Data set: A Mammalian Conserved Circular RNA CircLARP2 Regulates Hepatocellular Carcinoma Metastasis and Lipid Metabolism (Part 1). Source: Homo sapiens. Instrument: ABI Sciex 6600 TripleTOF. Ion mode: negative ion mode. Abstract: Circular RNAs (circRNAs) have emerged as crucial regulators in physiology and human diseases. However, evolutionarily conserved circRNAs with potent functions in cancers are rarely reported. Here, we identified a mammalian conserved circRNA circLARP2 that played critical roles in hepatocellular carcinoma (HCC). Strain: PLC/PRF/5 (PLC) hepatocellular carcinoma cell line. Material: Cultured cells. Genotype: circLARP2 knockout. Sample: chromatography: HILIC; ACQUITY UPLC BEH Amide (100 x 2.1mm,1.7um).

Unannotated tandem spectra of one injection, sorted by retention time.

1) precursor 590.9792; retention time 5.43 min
59.016|7
141.016|100
181.013|4
223.016|53
246.978|15
263.011|22
284.045|9
285.050|7
305.017|26
327.007|4
328.979|55
345.015|34
367.061|4
387.020|4
409.001|4
410.990|9

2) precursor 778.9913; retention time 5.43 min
59.012|9
141.020|100
142.021|9
181.010|9
223.016|37
246.967|9
263.020|37
305.014|18
328.972|37
345.002|28
352.934|9
368.964|28
387.020|9
410.976|62
450.975|52
492.991|46
514.986|9
532.978|88
574.979|28
575.003|18
598.940|28
614.922|9
614.968|62
615.027|9
615.972|9
680.919|9
680.956|9
697.000|18
748.906|9
762.929|28

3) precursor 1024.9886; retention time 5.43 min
141.013|33
223.014|8
305.009|8
387.020|17
469.002|8
469.032|8
492.994|8
516.955|17
532.988|8
574.986|8
598.933|8
598.964|17
615.003|17
656.992|8
680.941|33
680.971|17
681.935|17
696.944|17
697.000|25
738.999|17
739.029|8
762.953|33
778.886|8
778.933|17
778.980|100
779.055|8
820.980|8
844.947|41
860.923|25
860.993|47
898.946|17
926.980|33
942.950|25
942.988|41
980.963|17
1024.989|17

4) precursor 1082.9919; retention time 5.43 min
141.006|4
305.019|13
387.001|4
469.005|4
469.035|9
492.966|4
551.032|9
574.972|9
575.006|9
656.978|17
657.010|21
672.953|17
672.971|9
673.073|4
680.949|9
715.006|4
715.044|4
738.991|74
740.015|9
754.978|42
778.984|9
797.041|9
820.989|100
822.011|9
836.965|45
902.957|13
902.995|40
903.021|21
903.992|17
918.950|34
918.980|46
919.968|9
984.950|9
985.008|29
1000.974|25
1082.987|9

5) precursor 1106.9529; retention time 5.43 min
141.016|60
305.009|20
387.028|80
468.993|20
469.054|20
551.028|20
574.979|20
633.023|20
633.044|20
657.017|20
680.949|20
696.988|40
715.017|20
739.022|40
762.914|20
778.972|40
778.988|40
820.956|20
821.001|40
821.995|20
836.944|20
844.898|20
844.963|100
845.012|20
860.877|20
860.931|40
860.960|40
926.945|60
926.975|80
942.937|100
943.027|60
1008.961|80
1008.997|60
1024.904|40
1024.931|60
1106.955|60

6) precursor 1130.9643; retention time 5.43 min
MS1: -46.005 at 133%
141.018|75
305.019|75
387.020|50
551.025|25
633.040|25
715.025|25
802.959|25
820.968|25
884.934|25
884.972|25
966.953|100
966.988|25
989.003|25
1005.973|25
1008.952|50
1048.875|25
1048.902|25
1048.939|75
1048.970|50
1049.011|50
1049.967|25
1071.458|25
1130.978|25

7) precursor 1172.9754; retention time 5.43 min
141.016|6
305.029|5
762.964|9
844.976|18
926.971|44
927.981|4
1008.974|90
1009.974|4
1090.960|100
1091.986|7
1172.979|69

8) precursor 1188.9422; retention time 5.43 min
141.011|5
224.025|5
305.022|9
387.001|9
387.026|14
387.039|9
469.026|14
469.051|5
550.995|5
633.033|9
715.036|5
762.964|5
820.997|5
844.951|14
844.996|14
860.919|5
860.984|5
883.029|5
926.894|5
926.980|44
942.932|19
943.062|5
965.062|9
1008.965|100
1024.886|14
1024.931|40
1025.012|19
1090.937|43
1090.974|64
1092.000|9
1106.881|14
1106.927|63
1107.956|9
1129.047|9
1172.974|9
1188.957|66

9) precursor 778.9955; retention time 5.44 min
59.012|19
141.015|38
223.012|9
305.024|19
328.969|19
328.979|19
368.961|9
368.980|19
387.020|9
410.984|72
434.941|28
450.954|9
450.978|47
472.025|9
492.991|67
516.942|9
516.965|9
532.991|100
555.010|9
574.992|28
575.009|9
598.926|19
598.947|9
614.985|65
615.020|9
616.000|9
633.030|9
680.963|19
696.996|19
762.960|28

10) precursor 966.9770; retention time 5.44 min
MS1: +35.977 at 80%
141.026|75
305.029|25
387.031|25
434.947|25
516.962|25
598.947|25
598.957|50
639.012|25
680.949|50
680.978|50
720.936|50
743.034|25
743.076|75
762.945|100
762.968|50
802.947|75
844.939|25
868.940|25
884.955|50
884.980|50

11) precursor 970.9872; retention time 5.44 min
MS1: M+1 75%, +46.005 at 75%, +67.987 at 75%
141.011|34
387.031|17
478.969|17
560.975|17
574.979|17
642.971|69
642.992|34
656.978|34
680.945|17
687.086|17
724.997|100
738.983|34
806.993|52
807.017|34
821.009|34
888.952|17
889.002|52

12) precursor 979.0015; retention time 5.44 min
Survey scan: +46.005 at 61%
59.016|10
105.021|10
141.020|31
305.022|10
307.025|10
387.015|21
388.030|10
469.005|21
469.014|21
471.025|10
486.982|10
551.012|21
551.032|21
552.035|10
553.039|10
568.964|21
569.000|10
633.048|31
634.020|10
634.041|10
634.937|10
635.032|21
650.973|21
651.013|21
651.038|10
651.106|10
715.006|10
716.942|21
717.029|31
725.001|10
732.983|100
733.029|21
734.000|21
805.972|21
814.948|21
815.005|60

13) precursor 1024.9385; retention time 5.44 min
141.013|18
141.028|18
223.014|9
305.024|18
305.034|9
387.006|9
469.023|9
471.016|9
532.975|9
533.014|9
551.025|9
598.926|9
697.000|36
762.945|36
762.968|36
763.003|18
778.921|36
778.945|18
778.964|27
778.996|51
816.939|18
821.013|18
844.927|45
844.976|82
860.931|45
860.947|27
860.997|100
861.022|45
898.955|18
926.924|18
926.945|18
926.963|36
927.014|18
942.919|18
942.932|27
942.997|27

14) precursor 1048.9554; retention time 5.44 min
141.013|9
223.025|18
305.017|9
387.009|9
469.035|9
638.951|9
639.022|9
716.021|9
720.951|9
786.902|9
802.947|18
803.066|9
803.975|9
825.036|9
868.923|27
884.901|9
884.922|18
884.964|50
885.942|9
907.113|9
926.954|9
950.923|9
966.909|27
966.944|100
966.979|53

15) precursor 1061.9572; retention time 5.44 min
56.010|20
141.020|100
223.018|20
305.022|20
387.023|40
469.017|20
551.042|40
552.025|20
633.005|20
633.023|20
633.058|20
634.002|20
651.992|20
716.055|20
732.957|20
733.992|60
734.015|20
734.091|20
814.956|20
814.992|20
815.956|20
820.968|20
882.061|20
897.902|20
897.978|20
898.016|20
978.993|20
979.960|20
985.008|20

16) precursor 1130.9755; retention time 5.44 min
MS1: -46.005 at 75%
141.020|50
223.018|50
305.031|50
551.025|25
884.918|25
884.960|25
950.923|25
966.931|25
966.988|100
967.940|25
1008.956|25
1032.904|25
1032.949|25
1048.925|75
1048.966|100
1071.011|25
1130.964|25

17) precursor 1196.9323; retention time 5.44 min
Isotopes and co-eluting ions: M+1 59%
91.974|10
141.018|29
305.012|10
551.009|10
704.897|10
868.898|10
868.935|10
950.923|29
951.911|10
1032.918|57
1032.945|38
1033.957|10
1073.938|19
1114.917|86
1114.941|83
1115.889|10
1115.959|19
1137.045|10
1155.871|10
1155.942|10
1196.950|100

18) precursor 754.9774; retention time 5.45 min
141.016|3
246.987|3
328.987|33
410.987|100
426.960|8
492.984|25
508.957|3
574.995|17
590.964|4

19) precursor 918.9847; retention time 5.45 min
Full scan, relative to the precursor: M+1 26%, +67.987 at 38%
59.013|3
141.013|7
305.024|3
328.974|7
366.054|3
387.031|7
410.981|42
426.957|3
469.035|5
493.003|33
493.992|5
508.951|3
551.021|5
574.988|89
590.964|12
612.047|3
633.029|5
654.937|3
656.948|7
656.991|100
657.968|3
658.008|5
672.971|27
715.039|3
715.058|3
739.006|52
740.011|5
740.037|3
754.985|20
755.978|3
756.001|5
797.032|3
820.996|10
836.915|3
836.976|12
879.045|3

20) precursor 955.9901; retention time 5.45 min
59.017|10
141.015|100
223.022|13
223.039|3
299.002|3
305.024|13
306.023|3
328.992|6
381.003|3
387.036|13
410.995|16
469.023|10
492.991|6
545.018|3
574.999|10
575.015|3
612.064|3
628.047|3
633.029|3
650.062|3
656.984|13
656.999|10
657.990|3
672.930|3
672.971|6
690.991|3
710.024|6
732.017|3
738.998|6
739.995|3
754.954|3
754.981|3
791.951|3
792.002|3

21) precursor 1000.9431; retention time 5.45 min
141.013|6
305.031|5
387.017|3
387.031|3
410.964|3
410.984|9
469.029|3
492.997|8
573.191|3
574.999|17
590.964|5
656.988|49
657.993|5
658.015|3
672.960|14
736.677|3
738.990|100
739.999|8
754.997|30
755.990|3
777.067|5
797.032|3
821.000|56
821.995|3
822.035|3
836.980|43
837.029|3
837.110|3
837.968|5
838.001|3
903.016|22
904.004|3
918.928|3
918.975|15
919.013|8
920.001|3

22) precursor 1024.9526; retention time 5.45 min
141.016|22
223.024|11
305.019|22
387.022|22
493.000|11
575.002|11
598.953|22
614.985|11
657.002|22
680.966|30
696.977|43
697.010|32
738.979|16
739.006|27
754.958|11
762.956|89
778.924|22
778.967|81
820.980|27
821.004|11
821.016|22
844.971|50
845.992|11
860.938|41
860.992|100
861.045|11
861.965|16
861.990|11
883.003|11
902.990|11
926.953|27
942.888|11
942.949|59
942.974|37
943.013|22
1024.966|16

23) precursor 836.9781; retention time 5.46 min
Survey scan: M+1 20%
141.013|8
223.018|4
246.976|8
305.024|8
327.958|4
328.959|4
328.976|21
368.966|8
387.025|8
409.683|4
410.972|95
426.946|4
427.018|4
448.052|4
450.969|4
469.020|4
492.984|96
508.954|8
508.976|8
509.030|4
509.052|4
532.968|4
573.177|4
574.988|100
575.959|4
590.971|21
591.009|4
613.087|4
656.999|74
657.982|8
672.952|16
672.974|21
738.952|8
738.987|12
739.013|8
754.966|8

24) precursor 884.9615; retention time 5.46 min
59.008|14
141.021|42
305.019|42
328.969|28
410.984|56
449.061|14
469.032|14
474.039|14
492.975|28
493.019|14
497.042|14
556.951|28
556.974|14
574.961|14
574.995|42
575.022|28
579.049|14
590.940|14
590.974|14
598.936|14
638.922|28
638.951|28
639.960|14
656.988|42
661.042|42
672.960|14
680.948|28
720.947|100
762.917|14
762.964|14
789.943|14
802.890|14
802.942|56
802.974|42
803.954|14
884.967|14

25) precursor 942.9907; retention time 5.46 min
59.016|6
141.015|30
223.018|18
305.019|12
368.969|6
387.011|12
387.036|6
410.990|12
434.944|6
450.972|6
492.987|12
516.942|12
532.974|24
574.992|12
575.012|12
598.953|24
614.992|44
616.009|12
656.973|12
656.988|18
680.948|70
696.954|35
696.988|100
698.004|12
738.994|18
762.971|51
763.934|12
778.901|12
778.932|18
778.975|73
779.972|12
844.934|24
860.901|12
860.938|24
860.984|24
861.008|24

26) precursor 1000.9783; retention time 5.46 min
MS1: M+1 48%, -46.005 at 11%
141.016|7
223.022|4
305.016|11
328.984|4
386.998|4
387.025|4
410.970|7
410.992|7
469.026|7
492.972|4
492.997|4
575.012|19
575.990|4
590.927|4
590.968|4
598.991|4
614.960|4
633.012|4
633.047|7
656.999|63
657.982|11
672.967|11
694.049|7
697.010|7
739.009|100
739.991|7
754.974|56
778.971|7
778.995|7
821.004|51
821.999|11
836.927|7
836.964|45
902.956|7
903.007|14
918.962|14

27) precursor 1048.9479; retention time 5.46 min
141.020|43
223.018|21
305.024|21
305.038|11
387.025|21
469.026|11
574.988|21
574.999|11
598.943|11
638.933|21
656.984|11
680.959|21
720.920|11
720.950|21
738.987|32
739.021|21
754.958|21
754.997|21
762.929|11
762.956|21
762.995|11
786.906|11
802.954|65
802.990|21
820.996|21
825.051|21
844.971|11
868.914|43
884.913|43
884.963|100
885.958|21
922.898|21
966.869|21
966.925|91
967.970|21
1048.938|32

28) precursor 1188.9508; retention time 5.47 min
141.005|9
141.018|36
223.010|9
305.007|18
305.031|18
387.014|18
551.028|9
633.012|9
680.948|9
680.974|9
720.958|9
762.956|18
762.983|9
778.936|9
844.958|18
860.893|9
860.963|9
861.004|9
884.942|9
926.962|77
927.984|9
942.949|27
943.026|9
965.013|9
1008.960|90
1009.031|18
1024.943|99
1047.036|18
1048.965|18
1090.959|100
1091.037|18
1091.989|18
1106.865|18
1106.968|98
1107.927|18
1188.965|67

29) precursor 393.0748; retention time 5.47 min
59.012|50
124.004|50
146.085|100
204.971|50
221.092|100
221.834|50
222.016|50
222.050|50
222.157|50
222.855|50
223.138|50
225.141|50
225.269|50
226.209|50
227.015|50
227.226|50
228.881|50
228.935|50
229.043|50
229.239|50
233.099|100
267.094|100
289.059|50
311.086|100

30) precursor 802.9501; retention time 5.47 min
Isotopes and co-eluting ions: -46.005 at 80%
141.018|100
154.985|20
223.014|20
237.001|20
305.024|40
392.095|20
474.924|20
474.954|40
475.111|40
497.024|20
497.046|40
497.074|40
556.942|100
579.056|40
598.950|20
638.954|80
661.017|20
661.057|20
720.909|20
720.951|60
720.981|20

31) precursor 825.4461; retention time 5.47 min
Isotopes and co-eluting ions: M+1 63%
141.016|6
387.020|3
415.010|3
497.083|3
579.022|3
579.056|3
580.057|3
598.954|3
638.930|3
680.948|3
681.953|3
822.845|3
825.443|100

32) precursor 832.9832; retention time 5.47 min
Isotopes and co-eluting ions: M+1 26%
59.014|17
141.018|100
142.021|8
223.018|25
305.017|17
305.034|17
387.009|17
387.036|8
444.968|8
526.968|25
608.971|8
630.949|8
690.969|8
772.999|8
786.934|8
825.387|17
825.431|42
825.487|8
826.436|8

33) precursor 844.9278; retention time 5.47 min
59.013|8
141.015|36
223.014|4
305.021|8
352.942|4
387.017|4
411.001|8
434.918|4
434.950|17
469.017|4
516.917|4
516.955|41
551.012|4
598.957|99
599.948|8
633.016|4
680.871|4
680.890|4
680.959|100
681.946|4
715.070|4
760.548|4
762.941|28
762.999|4
763.981|4
825.443|13

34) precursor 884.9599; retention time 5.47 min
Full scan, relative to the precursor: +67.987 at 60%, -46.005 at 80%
59.009|19
141.015|76
223.018|19
475.074|19
497.043|19
516.917|19
556.945|57
557.078|19
579.059|38
579.083|19
598.895|19
598.950|57
598.981|19
638.926|57
638.951|95
639.964|19
661.057|57
661.090|19
680.923|19
680.945|38
680.959|57
704.886|19
704.927|19
720.955|100
721.966|38
762.929|19
786.890|19
802.971|76
802.995|57
825.463|19
884.951|19

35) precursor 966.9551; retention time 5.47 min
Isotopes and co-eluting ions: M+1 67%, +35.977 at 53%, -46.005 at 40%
141.018|75
223.020|25
305.007|25
556.932|25
579.073|25
638.947|75
661.064|25
680.963|50
702.962|25
704.905|25
720.924|75
720.947|100
742.965|25
743.053|25
762.964|25
786.886|25
786.910|25
786.942|25
802.919|75
802.991|100
803.958|25
825.068|25
844.898|25
844.951|25
847.068|25
868.914|50
869.946|25
884.917|50
884.963|100
885.014|50
966.944|25

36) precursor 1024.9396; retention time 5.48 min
141.013|29
305.012|10
598.954|10
614.995|10
656.974|10
680.923|10
680.945|19
680.974|19
680.985|10
696.918|10
696.977|39
697.010|10
697.997|10
719.043|10
738.991|10
739.018|10
762.906|10
762.972|100
763.962|10
766.442|10
778.933|29
778.980|48
780.004|10
800.957|10
820.988|10
844.885|19
844.951|48
860.931|48
860.988|48
861.058|10
861.978|10
926.962|39
942.889|19
942.949|53
943.031|29
1024.939|19

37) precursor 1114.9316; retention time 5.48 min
141.013|9
223.018|5
305.019|9
387.020|5
469.011|5
704.916|5
762.929|5
778.968|5
786.906|5
844.971|5
868.914|14
868.943|9
942.928|5
947.888|5
950.923|65
951.919|9
951.954|5
994.972|5
1032.859|9
1032.935|100
1033.409|9
1033.897|5
1033.938|9
1073.896|5

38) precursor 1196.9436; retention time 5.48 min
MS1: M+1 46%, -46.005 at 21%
91.940|13
141.015|26
223.020|13
305.014|13
387.017|13
786.942|13
868.956|13
950.897|40
950.931|40
950.962|26
1032.922|70
1032.971|13
1114.931|93
1114.964|66
1115.001|26
1115.935|13
1115.963|13
1155.889|13
1196.945|100

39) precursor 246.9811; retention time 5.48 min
59.015|100
141.015|8

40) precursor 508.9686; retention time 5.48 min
59.014|4
141.016|100
181.008|7
223.020|22
246.976|10
263.010|7
328.977|11
